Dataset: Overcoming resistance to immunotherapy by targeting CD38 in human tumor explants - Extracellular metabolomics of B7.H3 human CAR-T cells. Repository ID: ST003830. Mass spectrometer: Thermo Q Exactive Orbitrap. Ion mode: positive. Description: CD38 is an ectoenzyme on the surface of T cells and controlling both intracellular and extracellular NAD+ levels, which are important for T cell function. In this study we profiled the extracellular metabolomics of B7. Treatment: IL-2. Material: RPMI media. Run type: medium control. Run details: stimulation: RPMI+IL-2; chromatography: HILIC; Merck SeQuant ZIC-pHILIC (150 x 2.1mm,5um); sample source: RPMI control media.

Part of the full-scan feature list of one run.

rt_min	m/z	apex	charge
15.69	228.196	8.1e5	-
15.74	128.107	4.2e5	-
15.76	172.133	2.5e6	-
15.76	284.197	3.7e5	-
15.76	116.082	2.9e5	-
15.80	130.050	2.0e6	1
15.80	309.129	1.1e6	-
15.96	367.182	1.5e6	-
16.00	175.113	2.9e5	-
16.02	172.116	3.3e5	-
16.14	128.071	2.1e6	-
16.14	158.154	5.6e5	-
16.16	322.910	3.2e5	-
16.30	214.091	5.9e5	-
16.38	176.103	4.9e5	-
16.40	239.139	1.5e6	-
16.44	104.071	2.6e6	-
16.44	130.159	1.8e6	-
16.44	151.601	1.2e6	2
16.44	74.097	4.3e5	-
16.75	261.121	4.2e5	-
16.77	128.954	2.2e6	-
16.93	163.072	1.6e6	-
16.95	143.040	9.9e5	-
17.15	119.040	2.9e5	-
17.25	374.904	3.7e5	-
17.33	146.165	1.6e6	1
17.33	135.077	5.4e5	-
17.39	544.247	1.1e6	1
17.43	194.115	1.4e6	-
17.43	250.178	3.4e5	-
17.45	234.077	1.6e6	1
17.45	526.236	1.5e6	1
17.47	180.964	5.1e5	-
17.49	130.958	2.3e6	-
17.49	250.892	2.9e5	-
17.51	140.972	4.9e5	-
17.51	226.905	3.9e5	-
17.53	83.060	1.1e6	-
17.54	128.992	1.4e6	-
17.56	130.958	3.2e6	-
17.60	212.033	7.3e5	-
17.60	292.876	3.7e5	-
17.62	128.947	2.2e6	-
17.62	128.916	1.1e6	-
17.62	170.950	8.7e5	-
17.62	128.969	7.5e5	-
17.62	504.850	6.1e5	-
17.62	128.942	6.0e5	-
17.64	105.042	1.8e6	-
17.64	274.922	1.2e6	-
17.64	792.295	6.6e5	-
17.64	234.934	6.1e5	-
17.64	413.266	3.1e5	-
17.66	791.794	2.0e6	-
17.66	990.759	1.1e6	-
17.66	465.887	9.2e5	-
17.66	426.869	7.4e5	-
17.66	169.980	7.2e5	-
17.66	510.852	6.3e5	-
17.66	761.795	6.2e5	-
17.66	297.922	5.9e5	-
17.66	655.331	5.1e5	-
17.66	695.850	4.4e5	-
17.66	876.277	4.2e5	-
17.66	761.295	3.9e5	-
17.66	740.815	3.8e5	-
17.66	91.420	3.1e5	-
17.68	864.785	2.3e6	-
17.68	128.914	1.8e6	-
17.68	234.908	1.5e6	-
17.68	593.832	1.3e6	1
17.68	910.722	1.2e6	-
17.68	687.801	1.2e6	-
17.68	677.814	1.1e6	-
17.68	824.765	9.2e5	-
17.68	380.849	7.6e5	-
17.68	888.740	7.4e5	-
17.68	667.793	6.7e5	-
17.68	823.295	5.7e5	-
17.68	834.286	5.4e5	-
17.68	435.856	4.9e5	-
17.68	762.765	4.5e5	-
17.68	802.817	4.0e5	-
17.68	886.803	3.3e5	-
17.68	815.749	3.3e5	-
17.70	875.776	1.8e6	-
17.70	128.946	1.3e6	-
17.70	656.802	1.1e6	-
17.70	731.753	5.8e5	-
17.70	750.303	4.7e5	-
17.70	969.779	4.2e5	-
17.70	84.964	3.7e5	-
17.70	274.790	3.5e5	-
17.70	73.196	3.5e5	-
17.70	73.196	3.4e5	-
17.70	72.757	3.4e5	-
17.70	75.200	3.3e5	-
17.70	340.714	3.0e5	-
17.72	242.284	3.0e6	1
17.72	928.759	2.6e6	1
17.72	833.786	2.1e6	-
17.72	718.802	2.1e6	-
17.72	448.851	1.7e6	-
17.72	403.886	1.6e6	-
17.72	685.829	1.6e6	-
17.72	581.838	1.5e6	-
17.72	541.820	1.4e6	-
17.72	561.829	1.3e6	-
17.72	813.776	1.3e6	-
17.72	954.686	1.2e6	-
17.72	854.295	8.3e5	-
17.72	897.757	8.2e5	-
17.72	340.865	7.8e5	-
17.72	751.774	7.1e5	-
17.72	845.276	4.4e5	-
17.72	316.907	4.0e5	-
17.72	779.833	3.8e5	-
17.72	298.922	3.7e5	-
17.72	360.897	3.7e5	-
17.72	302.905	3.7e5	-
17.72	235.015	3.6e5	-
17.72	887.268	3.6e5	-
17.72	762.797	3.5e5	-
17.72	91.421	3.4e5	-
17.72	677.313	3.1e5	-
17.72	275.033	3.0e5	-
17.74	342.886	2.8e6	-
17.74	811.803	2.4e6	1
17.74	727.821	2.0e6	-
17.74	128.992	1.6e6	-
17.74	771.784	1.5e6	-
17.74	274.925	1.4e6	-
17.74	169.950	1.3e6	-
17.74	866.726	1.2e6	-
17.74	526.832	9.2e5	-
17.74	102.974	8.3e5	-
17.74	128.943	8.0e5	-
17.74	659.778	8.0e5	1
17.74	320.904	7.3e5	-
17.74	332.869	6.6e5	-
17.74	678.815	6.3e5	-
17.74	835.757	6.0e5	-
17.74	634.850	4.2e5	-
17.74	70.754	3.9e5	-
17.74	70.316	3.6e5	-
17.75	968.777	3.0e6	-
17.75	610.865	2.9e6	-
17.75	707.811	2.0e6	-
17.75	358.918	1.4e6	-
17.75	729.794	1.2e6	-
17.75	801.814	8.7e5	-
17.75	603.820	8.2e5	-
17.75	292.921	7.9e5	-
17.75	862.811	7.9e5	-
17.75	877.747	6.8e5	-
17.75	104.008	5.6e5	-
17.75	822.741	5.0e5	-
17.75	686.330	4.7e5	-
17.75	528.888	4.4e5	-
17.75	773.756	4.3e5	-
17.75	528.856	3.9e5	-
17.75	477.847	3.7e5	-
17.75	77.642	3.7e5	-
17.75	77.643	3.5e5	-
17.75	70.753	3.3e5	-
17.75	82.089	3.3e5	-
17.77	447.850	3.2e6	-
17.77	853.794	2.2e6	-
17.77	464.859	1.9e6	-
17.77	696.821	1.8e6	-
17.77	665.821	1.6e6	-
17.77	634.820	1.5e6	-
17.77	605.793	1.4e6	-
17.77	802.784	1.4e6	-
17.77	643.839	1.4e6	-
17.77	842.803	1.3e6	-
17.77	612.838	1.2e6	-
17.77	499.829	1.2e6	-
17.77	539.848	1.2e6	-
17.77	625.787	1.2e6	-
17.77	886.765	1.2e6	-
17.77	674.837	1.1e6	-
17.77	740.784	9.5e5	-
17.77	678.770	8.8e5	-
17.77	709.784	8.1e5	-
17.77	572.806	8.1e5	-
17.77	793.766	7.7e5	-
17.77	583.811	7.0e5	-
17.77	739.313	6.2e5	-
17.77	979.767	5.8e5	-
17.77	559.856	5.1e5	-
17.77	896.286	5.0e5	2
17.77	248.931	4.3e5	-
17.77	761.293	4.3e5	-
17.77	824.799	3.8e5	-
17.77	88.978	3.3e5	-
17.77	79.646	3.0e5	-
17.79	382.879	2.2e6	-
17.79	749.802	1.7e6	-
17.79	855.766	1.1e6	-
17.79	907.779	1.1e6	-
17.79	926.785	9.6e5	-
17.79	404.887	9.1e5	-
17.79	711.757	9.0e5	-
17.79	959.757	6.7e5	-
17.79	817.720	5.6e5	-
17.79	876.777	4.4e5	-
17.79	253.932	4.2e5	-
17.79	700.768	4.0e5	-
17.79	186.957	3.9e5	-
17.79	423.880	3.6e5	-
17.81	780.803	2.6e6	1
17.81	128.993	1.8e6	-
17.81	937.777	1.3e6	-
17.81	917.767	1.2e6	-
17.81	487.868	1.2e6	1
17.81	128.970	1.2e6	-
17.81	340.860	9.6e5	-
17.81	783.778	9.0e5	1
17.81	128.938	7.8e5	-
17.81	442.901	5.9e5	-
17.81	907.278	5.1e5	-
17.81	666.321	4.9e5	-
17.81	889.746	4.3e5	-
17.81	358.881	3.6e5	-
17.81	275.030	3.6e5	-
17.81	837.723	3.0e5	-
17.83	895.786	1.6e6	1
17.83	274.898	1.4e6	-
17.83	319.903	1.4e6	-
17.83	866.758	1.3e6	-
17.83	870.703	1.2e6	-
17.83	633.851	9.6e5	-
17.83	948.765	9.5e5	-
17.83	531.833	9.1e5	-
17.83	466.842	8.5e5	-
17.83	848.720	8.0e5	-
17.83	645.810	7.9e5	-
17.83	317.916	7.3e5	-
17.83	532.833	6.1e5	-
17.83	845.778	5.1e5	-
17.83	72.758	4.3e5	-
17.83	142.967	4.3e5	-
17.83	976.666	4.1e5	-
17.83	235.013	3.9e5	-
17.83	801.312	3.9e5	-
17.83	381.904	3.8e5	-
17.83	919.739	3.6e5	-
17.83	70.315	3.3e5	-
17.83	84.964	3.1e5	-
17.85	778.830	2.4e6	-
17.85	769.812	2.3e6	1
17.85	234.930	1.7e6	-
17.85	932.704	1.4e6	-
17.85	758.820	1.3e6	-
17.85	623.829	1.2e6	-
17.85	601.848	1.1e6	-
17.85	946.793	9.8e5	-
17.85	770.313	8.8e5	-
17.85	106.972	8.7e5	-
17.85	885.797	7.8e5	-
17.85	527.887	7.3e5	-
17.85	359.896	6.7e5	-
17.85	865.286	6.6e5	-
17.85	274.890	6.4e5	-
17.85	705.838	6.1e5	-
17.85	697.322	5.9e5	-
17.85	728.322	5.6e5	-
17.85	781.303	5.3e5	2
17.85	446.879	4.3e5	-
17.85	708.313	4.0e5	-
17.85	75.201	3.6e5	-
17.85	79.647	3.4e5	-
17.85	854.795	3.2e5	-
17.87	823.797	1.0e6	-
17.87	128.937	9.6e5	-
17.87	549.869	9.5e5	1
17.87	550.838	7.7e5	-
17.87	234.902	7.5e5	-
17.87	357.909	4.6e5	-
17.87	442.876	4.0e5	-
17.89	950.739	1.2e6	-
17.89	519.839	6.4e5	-
17.89	497.856	5.8e5	-
17.89	784.736	5.7e5	-
17.89	815.748	5.0e5	-
17.89	644.340	4.3e5	-
17.93	128.962	1.1e6	-
17.93	466.888	4.5e5	-
17.95	128.961	2.0e6	-
17.95	128.941	7.0e5	-
17.95	209.973	5.1e5	-
17.98	128.964	9.2e5	-
17.98	180.964	4.4e5	-
17.98	714.740	3.5e5	-
18.02	234.930	9.5e5	-
18.02	798.749	6.0e5	-
18.02	128.970	5.5e5	-
18.02	780.713	4.8e5	-
18.02	736.749	4.7e5	-
18.04	124.087	1.6e6	-
18.06	568.785	2.8e6	-
18.06	670.804	1.3e6	-
18.06	652.767	1.0e6	-
18.06	674.749	9.5e5	-
18.06	714.767	9.4e5	-
18.06	754.785	8.2e5	-
18.06	732.804	7.8e5	-
18.06	128.994	7.3e5	-
18.06	838.767	6.2e5	-
18.06	922.751	5.4e5	-
18.06	776.767	4.4e5	-
18.06	758.730	3.1e5	-
18.08	502.813	3.0e6	1
18.08	440.839	2.9e6	-
18.08	502.839	2.3e6	1
18.08	546.804	1.5e6	-
18.08	608.777	1.4e6	-
18.08	586.822	1.4e6	-
18.08	542.858	1.4e6	-
18.08	692.785	1.3e6	-
18.08	608.803	1.2e6	-
18.08	564.840	1.2e6	-
18.08	630.785	1.1e6	-
18.08	436.841	9.9e5	-
18.08	816.786	5.9e5	-
18.08	820.732	5.2e5	-
18.08	900.767	4.7e5	-
18.08	710.821	3.7e5	-
18.10	128.949	2.0e6	-
18.10	524.822	1.8e6	-
18.10	480.857	1.8e6	1
18.10	312.892	1.6e6	-
18.10	584.759	1.5e6	-
18.10	330.877	1.5e6	-
18.10	648.822	1.3e6	-
18.10	144.921	1.1e6	-
18.10	228.910	1.1e6	-
18.10	374.867	1.0e6	-
18.10	646.759	6.1e5	-
18.10	624.750	5.1e5	-
18.10	140.972	4.7e5	-
18.10	832.759	3.9e5	-
18.10	916.743	3.4e5	-
18.10	626.839	3.3e5	-
18.10	752.723	3.2e5	-
18.12	224.913	3.1e6	-
18.12	518.787	1.6e6	-
18.12	580.813	8.8e5	-
18.12	686.777	8.5e5	-
18.12	562.777	8.0e5	-
18.12	602.796	8.0e5	-
18.12	624.776	7.0e5	-
18.12	708.759	5.9e5	-
18.12	668.741	5.4e5	-
18.12	730.741	5.3e5	-
18.12	748.776	5.1e5	-
18.12	770.759	4.7e5	-
18.12	690.722	4.5e5	-
18.14	268.902	2.4e6	-
18.14	350.848	2.3e6	1
18.14	456.813	1.4e6	-
18.14	518.813	1.1e6	-
18.14	540.796	9.4e5	-
18.14	558.831	7.7e5	-
18.14	534.761	7.4e5	-
18.14	664.796	7.0e5	-
18.14	618.769	4.0e5	-
18.14	452.815	3.6e5	-
18.14	346.851	3.5e5	-
18.14	662.733	3.4e5	-
18.16	434.831	1.7e6	-
18.16	496.831	1.0e6	-
18.16	600.733	9.0e5	-
18.16	640.750	4.7e5	-
18.16	556.769	4.4e5	-
18.16	578.751	4.4e5	-
18.16	702.751	4.3e5	-
18.16	680.769	4.3e5	-
18.16	596.788	4.1e5	-
18.16	684.714	3.4e5	-
18.16	706.696	3.1e5	-
18.18	118.086	2.3e6	-
18.18	428.797	2.2e6	1
18.18	494.769	1.7e6	1
18.18	324.830	1.2e6	-
18.18	202.892	1.1e6	-
18.18	284.876	1.0e6	-
18.18	450.805	9.3e5	-
18.18	144.922	9.0e5	-
18.18	510.743	8.3e5	-
18.18	472.787	7.4e5	-
18.18	390.802	7.1e5	-
18.18	328.866	7.0e5	-
18.18	240.886	6.2e5	-
18.18	534.787	6.0e5	-
18.18	512.805	5.9e5	-
18.18	574.805	5.2e5	-
18.18	724.733	4.5e5	-
